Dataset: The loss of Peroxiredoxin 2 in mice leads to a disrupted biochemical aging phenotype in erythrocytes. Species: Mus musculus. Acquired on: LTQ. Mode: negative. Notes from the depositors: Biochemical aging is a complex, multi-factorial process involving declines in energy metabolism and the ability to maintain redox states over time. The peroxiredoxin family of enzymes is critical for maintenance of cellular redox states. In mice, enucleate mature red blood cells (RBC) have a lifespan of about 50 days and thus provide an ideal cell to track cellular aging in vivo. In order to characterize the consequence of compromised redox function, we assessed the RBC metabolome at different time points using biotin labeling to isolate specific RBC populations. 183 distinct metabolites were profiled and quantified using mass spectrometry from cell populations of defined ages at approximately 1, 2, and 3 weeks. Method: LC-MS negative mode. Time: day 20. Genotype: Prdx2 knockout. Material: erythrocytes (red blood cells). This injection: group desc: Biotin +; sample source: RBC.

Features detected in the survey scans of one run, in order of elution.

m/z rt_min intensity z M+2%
433.9 3.73 1.4e3 - -
506.5 3.73 1.2e3 - -
252.6 3.73 1.1e3 - -
602.6 3.73 1.1e3 - -
298.5 3.73 1.0e3 - -
540.0 3.74 1.2e3 - -
236.4 3.74 1.1e3 - -
387.5 3.74 1.0e3 - -
588.3 3.74 1.0e3 - -
266.9 3.75 2.0e3 - -
280.4 3.75 1.9e3 - -
418.6 3.75 1.5e3 - -
396.1 3.75 1.3e3 - -
340.8 3.75 1.2e3 - -
293.2 3.75 1.2e3 - -
345.1 3.75 9.6e2 - -
350.6 3.76 2.0e3 - -
412.7 3.76 1.3e3 - -
367.1 3.76 1.1e3 - -
450.4 3.76 1.1e3 - -
538.5 3.76 9.7e2 - -
303.4 3.76 9.7e2 - -
326.8 3.76 2.2e3 - -
447.0 3.76 1.2e3 - -
250.3 3.77 2.5e3 - -
196.0 3.77 1.3e3 - -
408.6 3.77 1.1e3 - -
529.9 3.79 1.1e3 - -
490.9 3.79 1.1e3 - -
370.4 3.79 1.3e3 - -
366.7 3.79 9.6e2 - -
396.4 3.80 2.1e3 - -
401.0 3.80 1.8e3 1 -
362.8 3.80 1.6e3 - -
192.1 3.80 1.1e3 - -
556.7 3.80 1.1e3 - -
272.5 3.81 1.5e3 - -
524.2 3.81 1.4e3 - -
434.4 3.81 1.3e3 - -
387.4 3.81 1.1e3 - -
406.4 3.81 1.1e3 - -
222.2 3.81 1.1e3 - -
301.1 3.82 2.5e3 1 -
501.2 3.82 1.4e3 - -
412.4 3.82 1.2e3 - -
204.1 3.82 2.2e3 - -
344.2 3.82 1.3e3 - -
243.8 3.82 1.2e3 - -
326.2 3.82 1.1e3 - -
300.4 3.82 1.0e3 - -
474.7 3.82 9.7e2 1 -
315.2 3.82 9.5e2 - -
506.5 3.83 1.1e3 - -
522.0 3.83 1.1e3 - -
458.6 3.83 1.1e3 - -
435.1 3.83 1.0e3 - -
591.2 3.83 9.9e2 - -
454.2 3.83 9.7e2 - -
300.1 3.84 1.2e3 - -
580.4 3.84 1.1e3 - -
329.3 3.85 1.9e3 - -
518.7 3.85 1.4e3 - -
500.2 3.86 2.1e3 - -
386.8 3.86 1.6e3 - -
392.7 3.86 1.1e3 - -
314.5 3.86 1.7e3 - -
273.0 3.86 1.2e3 - -
623.3 3.86 9.9e2 - -
582.1 3.86 9.7e2 1 -
561.9 3.87 1.1e3 - -
252.2 3.87 1.0e3 - -
564.7 3.87 9.7e2 - -
313.2 3.88 2.5e3 - -
542.4 3.88 1.1e3 - -
502.4 3.89 1.6e3 - -
341.1 3.89 1.4e3 - -
492.5 3.89 1.3e3 - -
525.1 3.89 9.7e2 - -
303.3 3.89 1.2e3 - -
384.1 3.89 1.1e3 - -
417.7 3.90 1.6e3 - -
314.1 3.90 1.6e3 - -
478.4 3.90 1.1e3 - -
382.6 3.90 1.0e3 - -
556.2 3.90 9.7e2 - -
434.0 3.91 1.8e3 - -
416.7 3.91 1.3e3 - -
395.9 3.91 1.3e3 - -
393.3 3.91 1.0e3 - -
538.7 3.91 9.5e2 - -
370.7 3.92 1.7e3 - -
325.3 3.92 1.2e3 - -
453.6 3.92 1.0e3 - -
302.6 3.92 1.0e3 - -
265.3 3.92 9.7e2 - -
469.8 3.92 9.6e2 - -
500.9 3.92 1.2e3 - -
342.8 3.92 1.1e3 - -
472.4 3.92 9.8e2 - -
441.5 3.92 9.7e2 - -
436.6 3.93 1.4e3 - -
435.6 3.93 1.3e3 - -
501.8 3.93 1.3e3 - -
456.7 3.93 1.1e3 - -
252.5 3.94 1.6e3 - -
433.3 3.94 1.1e3 - -
546.6 3.94 1.1e3 - -
481.7 3.94 9.6e2 - -
363.0 3.95 1.6e3 - -
392.7 3.95 1.1e3 - -
478.9 3.95 1.2e3 - -
414.3 3.95 1.2e3 - -
534.9 3.95 1.1e3 - -
444.5 3.95 9.7e2 - -
532.2 3.95 9.6e2 - -
228.2 3.96 4.6e3 - -
202.3 3.96 3.1e3 - -
540.3 3.96 2.5e3 - -
328.5 3.96 2.4e3 - -
386.9 3.96 1.1e3 - -
612.5 3.96 1.1e3 - -
367.8 3.96 9.6e2 - -
546.2 3.97 1.1e3 - -
472.3 3.97 1.1e3 - -
375.2 3.97 1.1e3 - -
412.7 3.97 9.6e2 - -
395.0 3.97 9.5e2 - -
242.3 3.98 1.1e4 - -
456.4 3.98 1.8e3 - -
506.8 3.98 9.7e2 - -
364.2 3.99 2.8e3 - -
298.2 3.99 2.4e3 - -
411.5 3.99 1.9e3 - -
332.8 3.99 1.0e3 - -
341.2 3.99 1.7e3 - -
387.5 3.99 1.3e3 - -
428.0 3.99 1.2e3 - -
500.8 4.00 1.5e3 - -
235.1 4.00 1.3e3 - -
429.3 4.00 1.2e3 - -
426.8 4.00 9.6e2 - -
399.3 4.00 9.5e2 - -
120.4 4.01 4.6e3 - -
252.1 4.01 1.7e3 - -
299.2 4.01 1.4e3 - -
345.1 4.01 1.3e3 - -
350.1 4.01 1.2e3 - -
475.0 4.01 9.6e2 - -
620.3 4.02 1.0e3 - -
251.7 4.02 9.9e2 - -
259.2 4.02 3.5e3 - -
272.6 4.03 1.7e3 - -
392.6 4.03 1.7e3 - -
326.7 4.03 1.3e3 - -
462.6 4.03 1.3e3 - -
374.6 4.03 1.2e3 - -
395.5 4.03 1.1e3 - -
533.6 4.03 1.1e3 - -
479.3 4.03 1.1e3 - -
313.3 4.04 5.5e3 - -
440.6 4.04 3.1e3 - -
327.1 4.04 1.5e3 - -
247.1 4.04 1.3e3 - -
456.0 4.04 1.2e3 1 -
220.2 4.04 1.2e3 - -
470.9 4.04 1.2e3 - -
302.5 4.04 9.5e2 - -
312.7 4.05 7.4e3 - -
246.6 4.05 1.6e3 - -
524.4 4.05 1.5e3 - -
390.6 4.05 1.3e3 - -
451.7 4.05 1.2e3 - -
432.7 4.05 1.1e3 - -
462.0 4.05 9.9e2 - -
216.2 4.05 2.3e3 - -
424.6 4.05 1.9e3 - -
369.9 4.05 1.7e3 - -
559.6 4.05 1.7e3 - -
633.1 4.05 1.6e3 - -
575.8 4.05 1.6e3 - -
480.1 4.05 1.5e3 1 -
404.5 4.05 1.5e3 - -
504.6 4.05 1.5e3 - -
512.3 4.05 1.4e3 - -
260.1 4.05 1.3e3 - -
492.7 4.05 1.3e3 - -
306.1 4.05 1.1e3 - -
555.6 4.05 1.0e3 - -
554.7 4.05 9.7e2 - -
750.0 4.05 9.6e2 - -
153.1 4.06 4.7e3 - -
418.3 4.06 4.6e3 - -
178.2 4.06 3.8e3 - -
297.4 4.06 3.5e3 - -
477.9 4.06 2.0e3 - -
275.0 4.06 1.6e3 - -
376.5 4.06 1.5e3 - -
435.4 4.06 1.5e3 - -
610.1 4.06 1.3e3 - -
449.6 4.06 1.2e3 - -
